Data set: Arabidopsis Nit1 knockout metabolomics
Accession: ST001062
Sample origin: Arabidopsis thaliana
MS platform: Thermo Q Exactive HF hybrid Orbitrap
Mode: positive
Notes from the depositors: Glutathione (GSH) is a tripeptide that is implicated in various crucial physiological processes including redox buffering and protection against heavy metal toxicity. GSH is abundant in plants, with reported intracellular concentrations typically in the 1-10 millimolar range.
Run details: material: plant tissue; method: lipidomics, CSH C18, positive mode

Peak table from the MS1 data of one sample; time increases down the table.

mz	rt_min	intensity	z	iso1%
191.180	9.14	1.2e6	-	-
811.744	9.14	1.2e6	-	-
449.415	9.14	1.2e6	1	40
744.667	9.14	1.1e6	1	51
205.195	9.14	9.7e5	-	-
421.383	9.14	8.9e5	1	23
741.617	9.14	8.9e5	1	52
667.618	9.14	8.8e5	1	54
599.556	9.14	8.6e5	1	57
531.493	9.14	8.3e5	1	40
163.148	9.14	8.0e5	-	-
439.394	9.14	7.0e5	-	-
463.430	9.14	6.9e5	1	32
245.227	9.14	6.8e5	1	17
313.289	9.14	5.2e5	-	-
758.548	9.14	5.2e5	-	-
407.368	9.14	5.0e5	-	-
259.242	9.14	1.2e6	-	-
785.805	9.14	1.0e6	-	-
285.258	9.14	7.3e5	-	-
177.164	9.14	6.5e5	-	-
271.242	9.14	6.2e5	-	-
196.174	9.14	5.6e5	-	-
214.102	9.15	1.5e6	-	-
216.095	9.15	8.4e5	-	-
994.331	9.17	3.0e6	1	90
268.300	9.17	2.0e6	1	19
131.163	9.19	2.0e6	-	-
864.633	9.19	7.5e5	1	61
214.080	9.20	1.1e6	-	-
842.724	9.20	5.6e5	1	57
216.923	9.21	6.5e5	-	-
413.267	9.22	2.1e6	1	28
703.622	9.22	7.2e5	1	45
125.588	9.23	3.4e6	-	-
654.619	9.23	1.1e6	1	56
317.115	9.23	5.9e5	-	-
787.674	9.23	5.6e5	1	60
868.645	9.23	5.0e5	1	48
1114.292	9.25	1.1e6	1	99
1198.395	9.25	7.2e5	1	88
782.718	9.26	2.7e6	1	66
1129.506	9.26	6.8e5	-	-
125.591	9.26	3.4e6	-	-
125.480	9.26	3.4e6	3	31
125.810	9.26	3.2e6	-	-
125.369	9.26	3.0e6	-	-
282.574	9.26	2.9e6	2	39
282.324	9.26	2.7e6	-	-
1156.333	9.26	2.7e6	1	98
282.074	9.26	2.5e6	-	-
1129.171	9.26	1.8e6	1	101
282.823	9.26	1.8e6	2	28
1155.327	9.26	1.7e6	-	-
1180.329	9.26	1.7e6	1	81
282.584	9.26	1.5e6	2	39
282.334	9.26	1.5e6	-	-
282.084	9.26	1.3e6	-	-
1116.289	9.26	1.3e6	1	44
1179.328	9.26	1.3e6	-	-
282.834	9.26	1.0e6	-	-
191.071	9.26	9.4e5	-	-
126.032	9.26	6.5e5	-	-
787.581	9.27	2.4e6	-	-
1113.291	9.27	1.2e6	-	-
144.175	9.29	7.2e5	-	-
557.436	9.29	5.9e5	-	-
151.076	9.29	1.6e6	-	-
353.248	9.29	7.3e5	-	-
273.258	9.29	5.4e5	-	-
599.483	9.29	5.2e5	-	-
191.659	9.30	3.8e6	2	16
191.665	9.30	2.5e6	2	17
191.910	9.30	2.3e6	-	-
131.163	9.30	2.3e6	-	-
788.583	9.30	1.5e6	1	28
191.915	9.30	1.5e6	-	-
829.566	9.30	9.8e5	1	71
667.547	9.30	5.6e5	-	-
793.251	9.30	5.0e5	-	-
870.746	9.31	1.9e6	1	28
874.698	9.31	1.5e6	-	-
964.838	9.31	1.2e6	1	83
915.687	9.31	8.5e5	-	-
409.383	9.31	8.0e5	-	-
679.619	9.31	6.3e5	-	-
795.685	9.31	5.9e5	-	-
531.421	9.31	5.6e5	-	-
744.666	9.31	4.9e5	-	-
141.001	9.32	4.4e6	-	-
160.023	9.32	5.8e5	-	-
880.719	9.33	3.1e6	1	65
873.695	9.33	2.2e6	-	-
706.651	9.33	2.1e6	1	55
794.683	9.33	1.4e6	-	-
543.493	9.33	1.1e6	1	28
922.786	9.33	9.9e5	1	65
786.749	9.33	7.5e5	1	75
994.860	9.33	6.4e5	-	-
863.692	9.33	6.2e5	-	-
793.662	9.33	6.2e5	-	-
916.687	9.33	5.9e5	1	47
885.674	9.36	7.7e5	1	52
999.816	9.39	6.3e5	-	-
150.027	9.40	3.1e6	-	-
214.101	9.40	1.2e6	-	-
214.099	9.41	1.2e6	-	-
413.267	9.42	3.4e6	-	-
436.342	9.42	5.8e5	-	-
644.598	9.44	5.0e5	1	46
214.101	9.45	1.4e6	-	-
160.076	9.49	9.8e5	-	-
414.270	9.50	9.9e5	1	14
999.815	9.50	6.4e5	1	74
994.860	9.51	6.2e5	1	69
325.221	9.51	5.0e5	-	-
890.051	9.52	6.5e5	1	39
704.708	9.53	1.4e6	-	-
725.729	9.53	6.4e5	-	-
724.726	9.55	3.2e6	-	-
687.682	9.55	3.1e6	1	58
727.674	9.55	2.9e6	1	58
896.788	9.55	1.1e6	1	64
705.712	9.55	7.0e5	1	31
1068.351	9.56	2.8e6	1	102
214.080	9.57	1.8e6	-	-
141.001	9.58	4.3e6	-	-
1021.800	9.58	2.3e6	1	71
780.667	9.58	5.5e5	1	57
1016.845	9.59	4.5e6	1	76
749.624	9.59	6.3e5	1	50
981.807	9.59	5.7e5	-	-
772.698	9.60	9.5e5	1	69
477.446	9.60	6.7e5	1	38
133.590	9.63	1.3e6	3	33
133.701	9.63	1.0e6	3	22
133.812	9.63	8.2e5	-	-
795.612	9.65	9.1e5	1	49
896.675	9.65	7.5e5	-	-
658.614	9.65	7.4e5	1	52
812.638	9.65	7.1e5	1	66
1036.871	9.65	6.9e5	1	69
317.115	9.65	6.1e5	-	-
383.331	9.65	5.7e5	1	14
1041.826	9.65	5.1e5	1	89
682.651	9.65	4.9e5	-	-
131.163	9.68	2.3e6	-	-
875.711	9.70	5.2e6	1	62
901.727	9.71	4.8e6	1	61
679.619	9.71	6.2e5	1	68
924.800	9.71	4.9e5	1	63
994.860	9.71	2.2e6	1	64
999.816	9.71	1.5e6	1	64
731.654	9.74	1.3e6	1	53
726.698	9.74	1.2e6	1	61
922.787	9.76	5.3e5	1	85
141.001	9.76	4.0e6	-	-
214.102	9.76	1.2e6	-	-
966.828	9.82	7.9e5	1	71
857.753	9.84	1.8e6	-	-
858.756	9.84	1.8e6	1	38
817.760	9.84	1.3e6	1	75
834.787	9.84	5.9e5	1	68
682.651	9.86	2.9e6	1	48
687.607	9.86	1.3e6	-	-
673.593	9.86	5.7e5	-	-
812.729	9.88	3.3e6	1	65
131.163	9.88	2.5e6	-	-
545.509	9.88	1.8e6	1	39
817.685	9.88	1.1e6	1	59
688.610	9.88	6.8e5	1	32
411.786	9.90	5.2e5	2	52
297.258	9.90	9.0e5	1	19
424.794	9.90	5.9e5	2	64
1143.370	9.91	3.1e6	1	94
1142.369	9.91	2.6e6	-	-
664.604	9.91	7.6e5	1	42
369.352	9.91	6.8e5	-	-
141.001	9.92	4.1e6	-	-
163.133	9.92	1.9e6	-	-
214.106	9.92	6.0e5	-	-
203.180	9.93	9.3e5	-	-
725.564	9.93	7.1e5	1	51
191.180	9.93	7.1e5	-	-
131.163	9.99	2.4e6	-	-
477.446	9.99	8.4e5	1	33
672.630	9.99	5.6e5	1	49
214.101	10.00	1.1e6	-	-
774.713	10.00	9.5e5	1	56
545.509	10.01	3.1e6	1	51
817.685	10.02	1.0e6	1	62
414.270	10.03	6.5e5	-	-
877.727	10.04	4.0e6	1	60
214.101	10.05	1.3e6	-	-
846.756	10.06	1.8e6	-	-
874.778	10.06	1.6e6	-	-
851.711	10.06	7.2e5	1	69
839.669	10.07	1.0e6	1	70
709.591	10.08	4.8e6	1	51
898.787	10.08	4.6e6	1	72
150.027	10.08	3.7e6	-	-
903.742	10.08	1.8e6	1	59
847.760	10.08	1.1e6	1	29
687.609	10.08	7.4e5	1	62
1014.829	10.11	4.9e6	1	75
1019.784	10.11	1.9e6	1	71
670.651	10.11	1.0e6	1	68
747.609	10.11	7.8e5	1	67
203.180	10.11	7.2e5	-	-
299.274	10.11	6.2e5	1	24
131.163	10.12	2.5e6	-	-
1022.892	10.13	1.6e6	1	80
1027.847	10.13	1.0e6	1	70
924.802	10.14	6.5e5	1	70
131.163	10.16	2.5e6	-	-
141.001	10.18	4.4e6	-	-
681.634	10.18	2.1e6	1	58
759.685	10.19	5.3e6	1	51
686.646	10.19	3.8e6	1	54
397.368	10.19	7.7e5	-	-
1021.790	10.19	4.8e5	1	28
756.735	10.20	1.0e6	1	36
719.692	10.21	9.1e5	1	52
790.781	10.22	4.4e6	1	50
755.733	10.22	3.2e6	-	-
425.802	10.22	7.8e5	2	45
150.027	10.23	3.7e6	-	-
129.102	10.23	5.2e5	-	-
749.624	10.24	6.8e5	1	53
999.815	10.26	1.5e6	1	80
814.745	10.26	5.3e5	1	64
994.860	10.26	2.7e6	1	73
845.716	10.31	2.2e6	1	51
173.156	10.31	1.4e6	2	13
720.668	10.31	9.4e5	1	45
173.160	10.31	8.7e5	-	-
257.227	10.31	7.9e5	-	-
299.274	10.31	7.9e5	1	19
161.133	10.31	7.9e5	-	-
173.406	10.31	7.3e5	-	-
147.117	10.31	6.3e5	-	-
1071.985	10.31	6.2e5	1	101
271.242	10.31	6.2e5	-	-
135.117	10.31	5.2e5	-	-
173.411	10.31	4.9e5	-	-
1000.850	10.32	4.9e6	1	72
713.564	10.32	1.2e6	1	56
710.682	10.32	9.6e5	1	55
1005.805	10.32	8.2e5	1	95
243.211	10.32	7.7e5	-	-
675.609	10.32	7.6e5	1	48
285.258	10.32	7.3e5	1	17
175.148	10.32	6.3e5	-	-
297.258	10.32	6.1e5	1	13
327.305	10.32	5.5e5	-	-
944.829	10.33	5.0e5	1	64
404.778	10.35	8.8e5	2	37
666.619	10.35	5.5e5	1	43
203.180	10.36	9.8e5	-	-
808.550	10.36	9.6e5	-	-
191.180	10.36	7.0e5	-	-
369.352	10.36	7.6e5	1	37
163.133	10.37	1.7e6	-	-
214.102	10.38	1.4e6	-	-
477.446	10.41	2.3e6	1	45
848.771	10.41	2.2e6	1	65
750.713	10.41	1.4e6	1	60
853.727	10.41	1.3e6	1	49
413.267	10.41	2.7e6	-	-
874.787	10.41	1.4e6	1	68
755.669	10.41	1.1e6	1	68
879.742	10.41	9.0e5	1	50
679.619	10.41	4.9e5	-	-
131.163	10.43	2.4e6	-	-
414.270	10.44	7.6e5	-	-
836.729	10.44	4.9e5	1	70
317.115	10.45	5.6e5	-	-
141.001	10.46	3.9e6	-	-
905.758	10.47	6.9e5	1	68
706.651	10.49	5.4e6	1	55
711.606	10.49	4.3e6	1	49
900.803	10.49	2.0e6	1	68
926.818	10.49	6.0e5	1	80
689.625	10.49	5.6e5	1	54
413.802	10.49	5.2e5	-	-
131.163	10.50	2.5e6	-	-
203.180	10.51	6.1e5	-	-
687.598	10.51	5.4e5	-	-
692.635	10.51	5.2e5	1	57
685.591	10.53	3.8e6	1	53
694.651	10.53	1.2e6	1	56
699.606	10.53	9.4e5	1	49
299.274	10.53	6.4e5	1	25
880.792	10.59	1.3e6	1	63
926.818	10.59	8.4e5	1	67
698.682	10.60	1.5e6	1	48
131.163	10.61	2.7e6	-	-
790.745	10.61	1.7e6	1	64
795.700	10.61	5.3e5	1	73
214.074	10.62	6.2e5	-	-
131.163	10.62	2.3e6	-	-
816.761	10.63	1.8e6	1	60
782.761	10.64	4.5e6	1	53
787.716	10.64	2.9e6	1	63
749.624	10.64	1.2e6	1	50
409.383	10.64	8.8e5	-	-
821.715	10.64	6.4e5	1	61
1027.846	10.65	1.8e6	1	61
784.550	10.65	1.2e6	1	52
392.778	10.65	1.1e6	2	40
747.723	10.65	6.0e5	1	55
425.802	10.65	5.2e5	2	42
411.280	10.65	5.0e5	2	31
150.027	10.67	3.8e6	-	-
1022.892	10.67	3.1e6	1	80
847.732	10.67	2.3e6	1	65
410.779	10.67	9.4e5	-	-
395.368	10.67	5.6e5	1	44
952.833	10.69	8.1e5	1	61
715.581	10.70	9.6e5	1	59
1074.000	10.70	8.9e5	1	97
173.659	10.70	8.4e5	-	-
285.258	10.70	8.0e5	-	-
299.274	10.70	6.9e5	-	-
173.664	10.70	5.7e5	-	-
161.133	10.70	5.7e5	-	-
562.536	10.72	8.0e5	1	57
243.211	10.72	5.6e5	-	-
795.700	10.72	9.4e5	-	-
327.305	10.72	6.0e5	-	-
880.792	10.75	3.5e6	1	75
747.609	10.75	1.1e6	1	57
992.844	10.76	4.1e6	1	77
150.027	10.76	4.0e6	-	-
885.748	10.76	6.3e5	1	73
997.800	10.77	2.1e6	-	-
999.806	10.77	5.0e5	-	-
998.803	10.79	1.4e6	-	-
214.102	10.79	1.1e6	-	-
902.818	10.79	7.6e5	1	59
749.697	10.79	7.0e5	1	51
409.383	10.80	8.8e5	1	27
876.803	10.81	5.2e5	1	71
830.776	10.83	6.0e5	1	82
163.133	10.85	1.8e6	-	-
424.794	10.85	1.6e6	1	24
848.581	10.85	4.9e5	-	-
214.106	10.86	6.1e5	-	-
131.163	10.87	2.5e6	-	-
425.296	10.88	7.8e5	2	49
928.834	10.89	5.7e5	1	68
822.566	10.89	5.0e5	1	52
150.027	10.90	3.7e6	-	-
411.786	10.90	1.1e6	2	60
983.820	10.92	8.9e5	1	74
701.622	10.92	7.5e5	1	45
978.865	10.93	3.1e6	1	75
868.828	10.96	1.3e6	-	-
939.913	10.96	1.1e6	1	63
910.830	10.96	9.7e5	1	23
897.863	10.96	6.0e5	1	57
896.845	10.96	5.6e5	-	-
214.074	10.96	6.9e5	-	-
1030.895	10.96	5.1e5	1	74
890.763	10.97	7.2e5	-	-
913.778	10.97	6.7e5	1	63
908.823	10.98	3.5e6	1	72
830.776	10.98	1.1e6	1	56
806.534	10.98	9.3e5	1	49
403.771	10.98	6.6e5	2	51
954.850	11.00	1.2e6	1	72
214.102	11.01	1.2e6	-	-
959.806	11.01	6.0e5	1	66
150.027	11.01	3.5e6	-	-
131.163	11.01	2.7e6	-	-
823.732	11.03	4.7e6	1	60
844.792	11.03	8.0e5	1	71
327.305	11.03	6.2e5	-	-
839.705	11.03	5.0e5	1	57
562.536	11.03	8.5e5	1	52
395.368	11.03	5.6e5	-	-
463.430	11.04	5.3e5	1	45
131.163	11.05	2.3e6	-	-
810.792	11.05	1.6e6	1	52
214.106	11.06	5.6e5	-	-
815.748	11.07	1.4e6	1	63
850.597	11.07	1.1e6	1	49
726.714	11.07	7.2e5	-	-
214.101	11.09	1.3e6	-	-
163.133	11.10	2.0e6	-	-
425.802	11.11	3.4e6	2	55
908.823	11.11	2.5e6	1	79
913.779	11.11	8.0e5	1	52
144.175	11.14	7.5e5	-	-
1025.831	11.14	3.5e6	1	61
823.732	11.14	3.1e6	1	56
397.383	11.14	2.5e6	1	22
747.609	11.14	2.3e6	1	62
562.536	11.14	1.5e6	1	39
953.811	11.14	1.2e6	1	73
